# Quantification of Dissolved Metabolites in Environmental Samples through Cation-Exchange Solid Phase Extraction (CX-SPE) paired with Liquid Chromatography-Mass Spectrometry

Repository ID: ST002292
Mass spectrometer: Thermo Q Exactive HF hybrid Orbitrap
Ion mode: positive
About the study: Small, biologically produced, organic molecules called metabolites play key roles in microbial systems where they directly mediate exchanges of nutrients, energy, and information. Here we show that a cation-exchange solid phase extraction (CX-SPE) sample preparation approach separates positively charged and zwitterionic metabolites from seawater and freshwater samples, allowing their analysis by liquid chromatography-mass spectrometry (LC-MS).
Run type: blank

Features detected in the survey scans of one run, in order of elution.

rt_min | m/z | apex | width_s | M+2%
10.53 | 102.128 | 6.0e4 | 49 | -
10.53 | 146.118 | 3.4e4 | 116 | -
10.53 | 222.113 | 2.1e4 | 32 | -
10.53 | 140.143 | 1.5e4 | 9 | -
10.55 | 412.390 | 9.6e4 | 6 | -
10.55 | 105.045 | 7.9e4 | 6 | -
10.55 | 166.975 | 6.3e4 | 201 | -
10.55 | 133.063 | 3.0e4 | 12 | -
10.56 | 448.194 | 3.1e4 | 54 | -
10.58 | 127.073 | 7.9e4 | 146 | -
10.58 | 466.991 | 1.8e4 | 20 | -
10.58 | 318.301 | 1.5e4 | 10 | -
10.58 | 161.092 | 1.5e4 | 12 | -
10.59 | 136.022 | 5.4e4 | 51 | -
10.59 | 106.053 | 5.2e4 | 11 | -
10.59 | 200.968 | 1.7e4 | 12 | -
10.61 | 353.207 | 1.6e4 | 22 | -
10.61 | 153.102 | 1.4e4 | 26 | -
10.61 | 351.991 | 1.4e4 | 9 | -
10.62 | 587.249 | 2.1e4 | 6 | -
10.62 | 89.060 | 1.5e4 | 27 | -
10.62 | 397.398 | 1.4e4 | 28 | -
10.62 | 98.080 | 1.4e4 | 7 | -
10.66 | 180.045 | 1.4e4 | 10 | -
10.67 | 370.982 | 2.7e4 | 118 | -
10.67 | 229.118 | 1.3e4 | 11 | -
10.69 | 407.050 | 1.8e4 | 41 | -
10.69 | 233.112 | 1.4e4 | 9 | -
10.70 | 133.064 | 2.5e4 | 17 | -
10.70 | 132.077 | 1.8e4 | 4 | -
10.70 | 130.134 | 1.7e4 | 11 | -
10.70 | 131.126 | 1.6e4 | 14 | -
10.70 | 127.062 | 1.4e4 | 9 | -
10.70 | 150.091 | 1.3e4 | 16 | -
10.72 | 207.124 | 1.6e4 | 16 | -
10.72 | 108.081 | 1.5e4 | 7 | -
10.72 | 102.075 | 1.5e4 | 8 | -
10.74 | 135.055 | 1.7e4 | 21 | -
10.74 | 169.002 | 1.6e4 | 38 | -
10.74 | 246.134 | 1.5e4 | 35 | -
10.75 | 140.034 | 3.0e4 | 106 | -
10.75 | 235.913 | 1.5e4 | 7 | -
10.75 | 160.023 | 1.4e4 | 19 | -
10.77 | 106.053 | 4.7e4 | 31 | -
10.77 | 233.915 | 1.8e4 | 19 | -
10.77 | 369.101 | 1.8e4 | 36 | -
10.77 | 251.978 | 1.7e4 | 42 | -
10.77 | 398.125 | 1.5e4 | 7 | -
10.77 | 126.086 | 1.4e4 | 9 | -
10.77 | 161.096 | 1.4e4 | 6 | -
10.78 | 266.173 | 2.1e4 | 157 | -
10.82 | 274.910 | 1.8e4 | 18 | -
10.82 | 185.165 | 1.8e4 | 41 | -
10.82 | 352.260 | 1.5e4 | 11 | -
10.82 | 215.088 | 1.4e4 | 8 | -
10.82 | 61.042 | 1.3e4 | 13 | -
10.83 | 663.968 | 2.2e4 | 69 | -
10.85 | 103.956 | 1.8e4 | 81 | -
10.85 | 229.199 | 1.7e4 | 24 | -
10.85 | 335.158 | 1.6e4 | 35 | -
10.85 | 396.916 | 1.4e4 | 6 | -
10.85 | 421.049 | 1.4e4 | 13 | -
10.86 | 112.040 | 2.1e4 | 50 | -
10.86 | 164.093 | 1.6e4 | 13 | -
10.86 | 139.098 | 1.6e4 | 19 | -
10.86 | 135.067 | 1.6e4 | 15 | -
10.86 | 227.150 | 1.4e4 | 27 | -
10.86 | 68.050 | 1.4e4 | 9 | -
10.86 | 140.143 | 1.4e4 | 18 | -
10.86 | 102.075 | 1.3e4 | 8 | -
10.90 | 296.053 | 2.0e4 | 13 | -
10.90 | 149.060 | 1.5e4 | 11 | -
10.90 | 103.051 | 1.4e4 | 9 | -
10.91 | 105.045 | 8.0e4 | 19 | -
10.91 | 252.144 | 7.6e4 | 99 | -
10.93 | 245.079 | 5.1e4 | 241 | -
10.93 | 97.065 | 1.6e4 | 72 | -
10.93 | 209.154 | 1.6e4 | 35 | -
10.93 | 302.305 | 1.5e4 | 29 | -
10.96 | 313.144 | 2.3e4 | 467 | -
10.96 | 250.178 | 2.2e4 | 95 | -
10.96 | 157.134 | 1.5e4 | 39 | -
10.96 | 142.004 | 1.5e4 | 10 | -
10.98 | 186.222 | 1.6e4 | 22 | -
10.98 | 422.184 | 1.5e4 | 19 | -
10.98 | 229.118 | 1.5e4 | 14 | -
10.98 | 136.076 | 1.4e4 | 35 | -
10.98 | 539.227 | 1.4e4 | 7 | -
10.98 | 144.043 | 1.3e4 | 20 | -
10.99 | 316.189 | 2.6e4 | 157 | -
10.99 | 353.207 | 1.5e4 | 5 | -
10.99 | 398.125 | 1.4e4 | 11 | -
11.01 | 318.301 | 1.6e4 | 14 | -
11.01 | 349.994 | 1.6e4 | 8 | -
11.01 | 98.985 | 1.6e4 | 14 | -
11.01 | 160.023 | 1.4e4 | 15 | -
11.01 | 269.035 | 1.3e4 | 17 | -
11.02 | 93.034 | 1.8e4 | 58 | -
11.02 | 341.087 | 1.6e4 | 10 | -
11.02 | 217.107 | 1.5e4 | 7 | -
11.02 | 166.086 | 1.4e4 | 9 | -
11.02 | 141.066 | 1.4e4 | 13 | -
11.04 | 233.112 | 1.5e4 | 26 | -
11.04 | 131.126 | 1.4e4 | 21 | -
11.04 | 67.030 | 1.3e4 | 11 | -
11.06 | 140.057 | 2.8e4 | 141 | -
11.06 | 135.044 | 1.5e4 | 20 | -
11.06 | 397.398 | 1.5e4 | 15 | -
11.10 | 114.055 | 1.9e4 | 18 | -
11.10 | 149.060 | 1.7e4 | 34 | -
11.10 | 229.199 | 1.6e4 | 15 | -
11.10 | 126.086 | 1.5e4 | 24 | -
11.10 | 396.916 | 1.5e4 | 20 | -
11.10 | 142.939 | 1.4e4 | 16 | -
11.12 | 338.870 | 1.5e4 | 23 | -
11.12 | 180.102 | 1.4e4 | 5 | -
11.12 | 304.176 | 1.3e4 | 35 | -
11.14 | 105.045 | 7.0e4 | 8 | -
11.14 | 233.915 | 1.4e4 | 6 | -
11.18 | 67.030 | 1.3e4 | 9 | -
11.20 | 202.180 | 1.6e4 | 30 | -
11.20 | 120.081 | 1.3e4 | 8 | -
11.22 | 722.510 | 1.7e4 | 46 | -
11.23 | 105.045 | 7.2e4 | 10 | -
11.23 | 179.093 | 1.4e4 | 5 | -
11.23 | 663.968 | 1.4e4 | 10 | -
11.25 | 139.098 | 2.0e4 | 10 | -
11.27 | 61.042 | 1.4e4 | 16 | -
11.28 | 198.149 | 1.9e4 | 203 | -
11.30 | 106.053 | 4.4e4 | 10 | -
11.30 | 356.881 | 2.4e4 | 46 | -
11.30 | 346.982 | 1.9e4 | 101 | -
11.30 | 322.910 | 1.9e4 | 54 | -
11.30 | 302.305 | 1.5e4 | 12 | -
11.30 | 222.113 | 1.3e4 | 14 | -
11.31 | 382.877 | 2.0e4 | 34 | -
11.31 | 291.069 | 2.0e4 | 49 | -
11.33 | 148.060 | 2.9e4 | 54 | -
11.33 | 101.035 | 1.9e4 | 24 | -
11.35 | 139.098 | 7.8e4 | 6 | -
11.35 | 144.077 | 5.1e4 | 8 | -
11.35 | 208.119 | 3.9e4 | 6 | -
11.35 | 142.061 | 3.3e4 | 6 | -
11.35 | 159.113 | 2.4e4 | 13 | -
11.35 | 135.067 | 2.3e4 | 37 | -
11.35 | 167.154 | 1.8e4 | 113 | -
11.35 | 239.149 | 1.7e4 | 52 | -
11.35 | 180.102 | 1.4e4 | 8 | -
11.38 | 114.067 | 9.3e4 | 7 | -
11.38 | 128.118 | 9.2e4 | 5 | -
11.38 | 99.067 | 8.2e4 | 6 | -
11.38 | 153.114 | 8.1e4 | 7 | -
11.38 | 168.113 | 8.1e4 | 6 | -
11.38 | 170.093 | 8.1e4 | 5 | -
11.38 | 100.051 | 7.6e4 | 7 | -
11.38 | 146.093 | 7.5e4 | 7 | -
11.38 | 138.103 | 7.3e4 | 7 | -
11.38 | 150.103 | 7.2e4 | 9 | -
11.38 | 141.077 | 7.2e4 | 6 | -
11.38 | 138.066 | 6.8e4 | 11 | -
11.38 | 156.113 | 6.6e4 | 6 | -
11.38 | 143.082 | 6.6e4 | 7 | -
11.38 | 181.109 | 6.5e4 | 7 | -
11.38 | 113.083 | 6.5e4 | 6 | -
11.38 | 123.067 | 6.4e4 | 8 | -
11.38 | 140.118 | 6.4e4 | 6 | -
11.38 | 167.093 | 6.3e4 | 7 | -
11.38 | 152.118 | 6.1e4 | 6 | -
11.38 | 179.093 | 6.1e4 | 5 | -
11.38 | 157.108 | 5.9e4 | 6 | -
11.38 | 158.093 | 5.9e4 | 5 | -
11.38 | 153.077 | 5.9e4 | 6 | -
11.38 | 89.035 | 5.5e4 | 6 | -
11.38 | 183.124 | 5.4e4 | 6 | -
11.38 | 156.991 | 5.1e4 | 155 | -
11.38 | 184.108 | 4.8e4 | 6 | -
11.38 | 160.108 | 4.8e4 | 7 | -
11.38 | 193.109 | 4.7e4 | 10 | -
11.38 | 127.098 | 4.6e4 | 6 | -
11.38 | 197.104 | 4.5e4 | 6 | -
11.38 | 170.129 | 4.3e4 | 7 | -
11.38 | 132.077 | 4.2e4 | 10 | -
11.38 | 171.088 | 4.1e4 | 6 | -
11.38 | 174.087 | 4.1e4 | 32 | -
11.38 | 141.066 | 3.8e4 | 8 | -
11.38 | 127.050 | 3.7e4 | 8 | -
11.38 | 158.129 | 3.7e4 | 5 | -
11.38 | 177.114 | 3.6e4 | 6 | -
11.38 | 183.088 | 3.6e4 | 6 | -
11.38 | 207.124 | 3.6e4 | 7 | -
11.38 | 164.093 | 3.4e4 | 8 | -
11.38 | 178.109 | 3.3e4 | 6 | -
11.38 | 195.088 | 3.3e4 | 8 | -
11.38 | 167.129 | 3.2e4 | 4 | -
11.38 | 103.051 | 3.2e4 | 7 | -
11.38 | 86.072 | 3.1e4 | 8 | -
11.38 | 175.098 | 3.1e4 | 11 | -
11.38 | 141.114 | 3.1e4 | 8 | -
11.38 | 227.150 | 2.8e4 | 13 | -
11.38 | 155.082 | 2.7e4 | 11 | -
